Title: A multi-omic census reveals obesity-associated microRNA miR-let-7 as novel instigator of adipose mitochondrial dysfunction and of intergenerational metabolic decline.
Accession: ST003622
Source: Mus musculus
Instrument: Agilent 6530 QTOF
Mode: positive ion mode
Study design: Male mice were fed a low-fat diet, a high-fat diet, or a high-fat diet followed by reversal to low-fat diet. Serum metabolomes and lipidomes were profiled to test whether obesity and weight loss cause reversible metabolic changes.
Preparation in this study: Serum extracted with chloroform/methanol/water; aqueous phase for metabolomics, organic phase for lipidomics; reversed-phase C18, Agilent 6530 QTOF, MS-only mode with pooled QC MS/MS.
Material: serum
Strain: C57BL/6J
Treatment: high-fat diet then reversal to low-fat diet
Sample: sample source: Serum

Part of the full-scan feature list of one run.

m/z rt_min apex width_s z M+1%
265.084 5.44 1.2e4 2 1 12
165.091 5.44 7.5e3 2 1 17
191.070 5.47 4.0e4 2 1 11
209.081 5.48 2.0e4 2 1 13
288.181 5.49 2.5e5 2 1 15
271.154 5.49 2.4e5 2 1 14
293.137 5.49 2.0e5 2 1 15
309.110 5.49 1.6e4 3 1 15
258.134 5.51 4.6e3 2 - -
332.208 5.53 4.6e5 2 1 17
337.163 5.53 2.5e5 2 1 17
315.181 5.53 1.3e5 2 1 18
353.136 5.53 2.3e4 2 1 18
376.234 5.55 4.4e5 2 1 19
381.189 5.55 1.9e5 2 1 19
359.207 5.55 5.7e4 2 1 22
397.162 5.55 2.1e4 2 1 21
302.160 5.55 6.1e3 2 1 21
307.116 5.55 5.0e3 2 - -
221.082 5.56 5.5e3 2 1 11
425.215 5.57 9.2e4 2 1 24
403.233 5.57 2.9e4 2 1 22
441.189 5.57 2.0e4 2 1 24
420.260 5.58 3.8e5 2 1 22
351.140 5.58 5.5e3 2 1 19
346.184 5.58 4.5e3 2 - -
464.285 5.59 2.3e5 2 1 23
485.214 5.59 1.3e4 2 1 28
447.258 5.59 1.3e4 2 1 27
469.241 5.59 4.9e4 2 1 23
529.241 5.60 7.5e3 2 1 22
508.312 5.60 1.1e5 2 1 27
513.266 5.60 2.3e4 2 1 27
491.284 5.60 4.7e3 2 1 29
390.211 5.60 4.6e3 3 1 28
552.338 5.61 4.4e4 2 1 30
557.293 5.61 8.8e3 2 1 27
596.363 5.62 1.6e4 2 1 36
640.389 5.63 4.5e3 2 1 34
266.172 5.64 7.1e3 2 - -
226.179 5.64 5.0e3 2 - -
406.203 5.69 4.5e3 2 1 41
274.274 5.70 2.2e4 2 1 18
175.075 5.73 9.0e3 2 - -
193.086 5.73 6.5e3 2 - -
365.277 5.87 1.0e4 2 1 21
343.295 5.88 9.1e3 2 1 26
228.268 5.90 5.8e4 2 1 17
256.300 5.91 2.8e4 2 1 17
616.177 5.92 1.7e4 3 1 44
559.172 5.98 4.3e3 3 - -
302.305 6.01 4.5e3 2 - -
360.202 6.02 5.7e3 2 1 21
316.174 6.03 5.1e3 2 1 19
603.195 6.04 1.0e4 3 1 29
647.221 6.07 8.8e3 4 1 35
378.240 6.08 5.4e3 2 1 24
87.044 6.10 7.8e3 2 - -
227.126 6.11 3.6e4 2 1 11
205.143 6.11 1.6e4 2 1 11
340.357 6.18 5.1e3 2 1 30
304.300 6.19 5.5e3 3 1 24
255.160 6.19 4.3e3 2 - -
256.300 6.20 6.6e4 2 1 19
121.051 6.23 6.0e4 33 1 7
158.154 6.23 2.7e4 2 1 10
342.372 6.24 4.7e3 2 - -
244.134 6.26 8.3e3 2 1 21
340.358 6.26 6.1e3 2 1 21
371.326 6.32 5.6e3 2 1 20
393.308 6.32 4.3e3 2 1 33
298.347 6.33 6.6e3 2 - -
380.256 6.38 2.1e4 2 1 19
261.148 6.39 5.5e3 3 - -
423.235 6.39 5.2e3 5 1 32
402.357 6.40 4.8e3 2 1 31
177.055 6.41 3.4e4 2 1 12
223.097 6.41 2.5e4 2 1 16
149.023 6.41 1.3e4 2 1 9
457.158 6.43 4.7e3 2 1 24
284.332 6.45 7.3e3 2 - -
409.177 6.46 8.3e3 2 1 33
217.122 6.46 4.7e3 2 1 13
235.133 6.47 6.1e3 2 1 21
382.272 6.49 5.1e3 3 1 25
495.126 6.50 6.5e3 2 1 23
326.380 6.52 1.7e5 2 1 22
485.190 6.55 7.6e3 4 1 31
480.234 6.55 5.7e3 5 - -
501.164 6.55 5.0e3 4 1 23
430.388 6.59 5.7e3 2 1 33
494.324 6.60 1.2e4 3 1 26
485.191 6.69 1.2e4 3 1 23
480.235 6.69 7.8e3 4 1 25
501.165 6.69 6.1e3 4 1 25
520.340 6.69 7.0e3 3 - -
568.340 6.70 4.4e3 2 1 39
337.235 6.71 1.3e4 2 1 23
332.280 6.71 5.8e3 2 1 31
191.179 6.71 4.4e3 2 1 16
544.340 6.76 1.5e4 3 1 34
566.322 6.76 5.4e3 3 1 32
307.188 6.76 1.1e4 5 1 21
302.233 6.76 4.4e3 5 - -
104.107 6.77 2.8e4 5 1 7
520.340 6.78 5.1e4 3 1 29
542.322 6.78 1.9e4 3 1 28
101.075 6.88 5.1e3 80 - -
200.202 6.90 5.2e3 2 - -
496.340 6.97 1.1e4 4 1 28
267.173 6.99 1.6e5 2 1 13
289.154 6.99 4.4e4 2 1 12
98.984 6.99 3.8e4 2 - -
211.110 6.99 3.5e4 2 1 9
155.047 6.99 1.4e4 2 - -
533.336 6.99 1.4e4 2 1 29
368.425 6.99 1.3e4 3 1 29
312.229 6.99 4.9e3 2 - -
267.172 7.00 1.6e5 2 1 13
290.157 7.00 6.2e3 2 - -
243.136 7.02 6.8e3 2 1 16
64.017 7.07 1.8e4 93 - -
104.107 7.14 3.0e4 11 1 7
518.322 7.14 2.4e4 5 1 28
496.340 7.14 4.8e4 5 1 26
335.220 7.17 5.5e3 5 1 23
383.205 7.25 5.9e4 2 1 21
361.223 7.25 2.2e4 2 1 22
399.179 7.25 1.0e4 2 1 22
378.249 7.25 8.8e3 2 - -
144.982 7.29 6.0e4 3 1 6
103.956 7.29 1.6e4 3 - -
105.954 7.29 7.3e3 3 1 6
279.160 7.30 1.1e4 2 1 18
205.088 7.30 4.3e3 2 - -
233.193 7.33 5.6e3 2 - -
522.355 7.45 6.3e3 11 1 32
810.558 7.47 8.8e3 3 1 51
766.531 7.50 1.2e4 3 1 51
722.505 7.51 1.2e4 4 1 50
678.480 7.53 1.0e4 3 1 42
634.453 7.55 8.1e3 3 1 36
425.216 7.55 1.5e4 2 1 21
403.234 7.55 7.6e3 2 1 26
590.427 7.56 6.2e3 3 1 35
546.399 7.58 5.3e3 3 1 30
502.371 7.60 4.6e3 4 - -
458.345 7.60 5.0e3 3 1 35
414.322 7.60 4.7e3 3 1 33
894.486 7.73 5.0e3 6 1 60
899.441 7.74 7.7e3 6 1 51
398.236 7.88 7.1e3 3 - -
398.232 7.88 6.6e3 4 - -
420.214 7.88 4.7e3 2 - -
102.128 7.92 9.8e3 72 - -
512.415 7.98 4.9e3 3 1 31
457.274 7.98 4.8e3 42 1 33
468.391 7.99 8.8e3 3 1 28
424.364 7.99 1.4e4 2 1 31
341.266 7.99 8.3e3 3 1 20
385.292 7.99 7.4e3 3 1 22
336.311 8.00 2.0e4 3 1 21
380.338 8.00 1.8e4 3 1 27
319.284 8.00 9.2e3 3 1 20
363.311 8.00 5.6e3 3 1 26
293.175 8.00 6.3e3 29 - -
127.148 8.01 8.4e3 32 1 12
71.086 8.01 5.7e3 9 - -
419.317 8.02 4.1e5 30 1 30
100.076 8.02 3.5e4 101 - -
149.023 8.02 1.3e4 14 1 11
433.331 8.02 9.1e3 11 1 32
275.165 8.03 8.1e3 19 1 25
226.952 8.17 1.1e4 6 - -
90.977 8.17 9.7e3 5 - -
441.298 8.20 5.2e4 12 1 29
859.606 8.21 1.0e4 9 1 52
107.967 8.21 2.8e4 2 - -
192.943 8.21 5.1e3 2 - -
158.964 8.22 1.2e4 5 - -
64.017 8.23 7.2e4 8 1 3
217.104 8.23 6.1e3 2 1 11
80.948 8.24 9.2e3 2 - -
311.126 8.24 9.4e3 3 - -
216.923 8.24 6.5e3 2 - -
311.128 8.25 8.9e3 2 - -
343.132 8.25 4.5e3 2 - -
90.977 8.26 2.8e4 4 1 2
634.877 8.26 8.4e3 4 1 13
838.838 8.26 6.6e3 4 1 13
294.940 8.26 6.2e3 7 - -
226.952 8.27 4.0e4 5 1 4
430.915 8.27 1.2e4 5 1 9
566.890 8.27 9.6e3 4 1 9
702.864 8.27 7.0e3 4 1 16
770.851 8.27 6.3e3 4 1 18
906.826 8.27 6.1e3 3 1 15
974.812 8.27 4.7e3 4 1 21
1042.799 8.27 4.4e3 4 1 21
362.927 8.27 1.1e4 6 - -
